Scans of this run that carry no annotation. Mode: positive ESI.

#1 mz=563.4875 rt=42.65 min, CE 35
219.1683 10
255.0777 19
312.2398 13
313.2219 42
323.7299 8
324.3985 35
389.2395 17
447.3178 7
518.4585 10
521.8555 10
526.7628 8
545.2224 100

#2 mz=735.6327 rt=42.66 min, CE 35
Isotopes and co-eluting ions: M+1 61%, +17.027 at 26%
479.5709 57
652.2717 56
677.7916 100

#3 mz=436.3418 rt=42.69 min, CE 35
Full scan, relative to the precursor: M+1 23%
155.1430 2
375.2168 4
391.1169 100
414.4002 3
418.2494 10
419.3163 3

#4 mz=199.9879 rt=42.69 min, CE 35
158.8015 100
182.0951 5

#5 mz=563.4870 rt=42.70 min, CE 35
254.7383 16
271.1531 15
313.1868 100
337.2559 16
465.7148 14
517.0051 10
520.5172 14
535.8132 39
549.2892 14

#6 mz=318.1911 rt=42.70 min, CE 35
95.0356 12
170.9672 10
186.9378 13
197.1086 9
199.1833 10
229.8960 13
246.2723 13
255.0450 14
271.7807 23
272.8266 25
274.2933 14
275.2003 17
277.0240 60
282.1121 16
291.2786 11
297.6838 11
299.3285 56
300.1492 100
310.2316 22

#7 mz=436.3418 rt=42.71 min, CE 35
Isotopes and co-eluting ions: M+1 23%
155.9967 6
202.9676 7
244.2307 7
254.2419 11
267.2352 7
283.1080 7
287.3045 7
309.3371 6
379.7728 6
381.3090 7
391.2169 53
392.1521 100
416.7933 5
419.1722 35

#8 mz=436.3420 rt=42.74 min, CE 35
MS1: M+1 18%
149.1339 5
279.2035 4
349.3270 2
363.9178 2
391.1466 100
412.6749 3
418.4857 7
427.4114 2

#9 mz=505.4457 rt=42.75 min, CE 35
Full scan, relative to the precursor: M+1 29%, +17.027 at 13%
175.1952 24
201.0763 27
232.9941 34
255.2751 77
313.2339 100
355.1345 24
367.2504 37
370.2084 37
412.4095 27
446.9722 34
460.2389 45
463.9458 48
478.0472 40
482.2099 27
485.1565 24
487.0777 90

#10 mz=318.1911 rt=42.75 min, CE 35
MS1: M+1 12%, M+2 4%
109.0634 13
235.0720 10
247.0347 14
255.3093 26
260.2753 12
262.1567 12
269.0961 12
272.1343 19
272.9579 11
276.3399 14
277.1140 47
282.3423 14
290.1743 22
294.8655 8
298.3390 8
300.1310 100
301.1170 11
306.3013 11
306.9083 13

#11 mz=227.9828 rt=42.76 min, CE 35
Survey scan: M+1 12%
186.9226 100
209.0969 8
210.1015 3
211.1810 3

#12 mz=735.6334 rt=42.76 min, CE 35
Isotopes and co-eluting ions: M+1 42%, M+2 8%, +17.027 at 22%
369.3792 100
512.3422 40
635.9347 44
637.4619 61
646.6042 44
661.5122 65

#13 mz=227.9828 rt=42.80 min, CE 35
135.0261 4
169.2190 4
185.2182 2
186.8780 100
191.1576 4
198.2316 2
199.2017 2
210.1527 7

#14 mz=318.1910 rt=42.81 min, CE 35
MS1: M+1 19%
167.1472 12
179.1202 24
216.0782 10
219.1491 16
227.7352 7
246.2433 10
255.1104 18
269.3204 17
271.9446 11
272.9900 19
276.2422 10
277.1195 21
290.2416 17
297.3355 29
300.1550 100
301.0031 22
309.0989 11

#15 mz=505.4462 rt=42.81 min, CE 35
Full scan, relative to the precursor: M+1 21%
213.1095 17
255.0486 76
269.2998 15
312.9794 92
371.0222 25
415.3515 25
464.2530 27
474.5173 22
477.2228 14
483.0924 25
486.9317 100
488.3337 38

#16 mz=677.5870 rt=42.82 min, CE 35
505.2352 29
541.5298 21
628.4295 45
656.2624 100
659.4355 33
660.2307 28

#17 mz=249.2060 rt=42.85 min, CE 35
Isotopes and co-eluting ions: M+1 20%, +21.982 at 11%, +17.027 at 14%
100.8528 3
114.9672 27
116.9805 16
173.0288 100
174.9879 12
193.0582 4
208.9869 2
231.0081 14

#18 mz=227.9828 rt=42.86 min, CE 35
170.0772 2
186.8688 100
209.0915 14
209.9573 7
215.2605 2

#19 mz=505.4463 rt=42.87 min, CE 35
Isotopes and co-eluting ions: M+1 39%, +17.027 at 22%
283.0750 10
311.3764 100
313.2548 30
364.9562 20
421.8221 18
431.2491 13
440.1255 17
442.2882 14
462.2605 22
485.4569 16
486.9551 29
487.7579 10
488.4641 12

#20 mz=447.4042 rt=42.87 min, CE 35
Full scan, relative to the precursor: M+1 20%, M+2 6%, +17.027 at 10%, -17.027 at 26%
255.0308 28
313.0615 83
325.2542 12
340.0627 18
369.3938 20
384.3776 21
411.2121 40
429.3321 100

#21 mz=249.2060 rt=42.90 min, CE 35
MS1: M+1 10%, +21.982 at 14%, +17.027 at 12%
100.9713 4
114.9996 20
116.9139 15
173.0240 100
174.9818 10
193.1252 2
202.9851 5
208.0455 4
221.2144 4
231.0419 10

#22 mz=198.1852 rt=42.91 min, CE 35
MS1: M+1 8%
66.9401 15
68.9998 41
71.0038 12
72.0728 17
78.9427 15
80.9729 43
82.9597 100
92.9413 36
95.0043 43
97.0057 68
100.0348 26
104.9200 9
107.0267 51
108.8806 9
109.9555 8
110.9493 31
113.9667 32
121.0657 47
124.0060 6
125.0542 14
128.0767 17
134.9974 8
139.0654 10
156.1236 8
156.8938 15
163.0778 15
170.0351 3
180.1532 38

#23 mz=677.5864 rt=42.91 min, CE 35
241.0820 37
311.0839 46
423.3088 49
476.2303 84
487.5600 57
649.4355 45
655.2078 41
657.4211 41
659.9578 100
660.8347 45

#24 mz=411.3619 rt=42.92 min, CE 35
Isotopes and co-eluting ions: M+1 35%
123.0424 2
150.8374 2
159.0159 2
161.1664 3
179.0389 2
189.0720 5
201.1159 2
202.0879 5
239.1937 3
262.9016 2
283.2292 2
299.0055 3
301.1862 2
311.2013 2
353.2818 3
355.0615 2
367.3973 4
372.9912 5
384.9785 4
395.4702 100
403.8484 7

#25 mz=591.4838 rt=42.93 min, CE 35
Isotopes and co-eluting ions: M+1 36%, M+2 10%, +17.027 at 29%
265.1210 6
309.3763 100
313.3737 14
443.0679 6
519.9995 10
545.7474 6
551.9912 12
560.6179 8
563.1647 12
570.9167 7
573.2178 8
573.8738 14
575.5012 9
585.0103 8

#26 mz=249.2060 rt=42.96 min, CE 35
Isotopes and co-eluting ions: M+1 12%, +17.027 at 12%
100.9742 6
114.9477 33
116.8823 13
172.9445 100
174.9008 8
203.1773 5
207.9707 4
221.2434 3
231.0208 15

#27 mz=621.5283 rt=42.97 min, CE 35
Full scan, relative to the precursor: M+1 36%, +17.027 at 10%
219.1462 71
254.9440 100
438.3348 62
505.5117 39
537.4575 48
540.7101 76
543.3537 48
582.4479 57
587.8495 48
592.2775 53
604.4279 34

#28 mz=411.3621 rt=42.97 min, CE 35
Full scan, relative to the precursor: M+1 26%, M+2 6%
130.0133 3
134.9348 6
140.9490 5
143.1814 7
157.1304 11
159.0479 3
163.0591 5
172.2119 4
191.0714 5
197.1287 3
198.9891 7
222.9865 6
229.2008 17
243.0070 4
253.2674 9
295.2844 9
313.3210 5
365.9402 5
369.9389 16
393.4055 100
394.4290 5

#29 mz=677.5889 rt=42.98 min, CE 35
310.6890 44
426.8398 100
629.2899 97
637.2797 32
639.4532 27
641.1149 27
647.1660 27
659.7404 42

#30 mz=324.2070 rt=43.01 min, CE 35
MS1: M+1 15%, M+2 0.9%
212.1546 4
268.1414 100

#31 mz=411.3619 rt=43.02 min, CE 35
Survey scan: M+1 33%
134.9830 4
149.1899 11
157.2054 8
159.0522 6
185.0803 6
196.9294 5
199.1974 14
211.1470 14
213.2536 8
215.1921 6
243.0498 3
253.2894 15
257.1167 4
273.2762 10
285.3405 4
305.1955 3
342.3524 7
365.0590 4
366.3991 5
367.8410 6
369.2014 5
369.8605 4
370.6593 7
393.3814 100
395.7994 5
399.7037 5
401.7689 18

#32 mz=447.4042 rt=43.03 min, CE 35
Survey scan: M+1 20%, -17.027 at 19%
175.0555 21
197.1276 15
201.0174 14
255.0708 75
273.8185 14
313.1199 100
315.9998 13
319.7297 25
341.4173 17
383.3242 18
393.6669 33
403.1473 17
405.7944 11
419.7769 11
429.4388 85
438.1575 14

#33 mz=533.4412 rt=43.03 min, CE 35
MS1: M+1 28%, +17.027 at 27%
282.3471 100
357.3054 29
379.2980 50
427.0814 88
514.7546 54

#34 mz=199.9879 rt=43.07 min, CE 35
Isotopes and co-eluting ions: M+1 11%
81.9598 2
94.0150 2
158.8957 100
181.0150 2
182.0623 4

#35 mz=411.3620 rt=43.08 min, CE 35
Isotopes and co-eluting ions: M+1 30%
147.1061 22
153.0260 71
157.1435 100
158.9942 65
162.9889 89
173.1164 25
189.2062 27
190.9918 27
213.2062 20
219.1464 57
239.1758 23
243.2377 50
249.2477 29
253.1942 37
270.1047 29
310.0276 20
313.1371 43
325.2373 18
327.0475 33
337.7574 36
369.8218 38
375.7929 27

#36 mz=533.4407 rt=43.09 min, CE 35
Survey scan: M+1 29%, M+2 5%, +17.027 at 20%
282.2624 100
311.0927 27
375.0799 31
401.6672 17
487.1608 25
491.9691 51
515.5042 43
516.1870 25
530.5511 29

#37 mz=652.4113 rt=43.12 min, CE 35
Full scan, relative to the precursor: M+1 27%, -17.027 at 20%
353.1735 4
547.4134 3
606.1983 5
635.3761 100
642.1424 4

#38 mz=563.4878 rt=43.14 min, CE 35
254.8768 51
310.2647 43
313.1396 100
435.0555 19
488.7728 18
511.1889 23
518.3192 21
519.6703 37
544.7097 80
546.7232 21
547.6118 26
550.0461 23
554.6904 81

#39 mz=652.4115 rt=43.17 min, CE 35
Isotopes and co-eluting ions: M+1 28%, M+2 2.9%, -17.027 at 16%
309.1801 5
441.2934 7
589.4387 2
605.8631 2
633.1933 5
635.4046 100

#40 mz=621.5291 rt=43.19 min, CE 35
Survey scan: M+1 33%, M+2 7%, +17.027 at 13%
212.8541 44
282.1004 21
296.3644 33
313.3099 100
353.2447 23
370.8099 37
572.5834 31

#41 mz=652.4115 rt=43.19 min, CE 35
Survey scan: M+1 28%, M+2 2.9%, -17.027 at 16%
313.0197 5
390.9971 3
397.3823 4
460.3636 4
523.7758 7
618.2564 6
622.0635 8
634.7476 8
635.4048 68
636.3526 100

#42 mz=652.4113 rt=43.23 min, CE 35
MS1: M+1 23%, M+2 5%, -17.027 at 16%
221.2323 2
246.3107 2
309.1419 3
310.2534 3
518.1522 2
591.3129 3
635.2930 100

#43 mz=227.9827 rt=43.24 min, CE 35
186.9222 100
191.2214 2
209.1391 9
210.1503 9

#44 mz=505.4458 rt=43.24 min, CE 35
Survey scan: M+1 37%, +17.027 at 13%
211.0180 24
219.1398 29
313.1379 88
329.1105 24
371.2717 70
407.2140 37
422.9410 42
445.3539 61
463.9518 82
476.9796 70
487.5185 100
496.6505 42

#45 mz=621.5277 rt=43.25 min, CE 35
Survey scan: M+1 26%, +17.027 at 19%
312.2531 70
409.2690 69
491.2391 60
505.4497 36
551.8367 89
560.9029 65
575.2530 40
590.2081 55
591.3077 65
603.0389 100

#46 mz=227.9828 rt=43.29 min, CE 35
186.9353 100
207.1312 3
209.2496 9
210.1884 5

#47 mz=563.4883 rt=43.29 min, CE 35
290.8467 46
310.8130 7
313.1745 100
339.0833 8
395.4395 14
430.2867 14
463.9623 10
501.2695 11
505.5637 24
517.2534 8
540.1607 19
545.4084 27
553.5349 14

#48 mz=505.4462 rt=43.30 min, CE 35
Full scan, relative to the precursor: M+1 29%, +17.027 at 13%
223.0162 25
232.8650 36
255.1031 18
283.2017 41
313.1201 23
379.1872 25
436.1230 36
464.0500 72
469.4242 100
487.8093 57
496.8120 62

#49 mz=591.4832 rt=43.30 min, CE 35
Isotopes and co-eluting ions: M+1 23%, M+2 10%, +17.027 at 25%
309.4587 100
478.0176 14
569.3909 16

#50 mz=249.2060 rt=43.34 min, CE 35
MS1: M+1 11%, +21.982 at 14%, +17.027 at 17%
101.0022 5
114.9089 30
116.9983 18
173.0083 100
174.9479 10
207.0309 3
231.0383 11

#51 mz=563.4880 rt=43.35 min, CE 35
233.2662 13
311.3082 18
313.2296 100
324.6860 24
356.7089 17
371.1599 40
422.3172 15
428.8359 25
514.7359 48
524.9294 10
528.9459 15
532.8577 10
535.7104 19
542.6682 23
545.2563 49
545.8896 18
555.2369 76

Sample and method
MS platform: LTQ-FT (Thermo Fisher Scientific)
Run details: blank injection
Study: LC-MS analysis of parsley
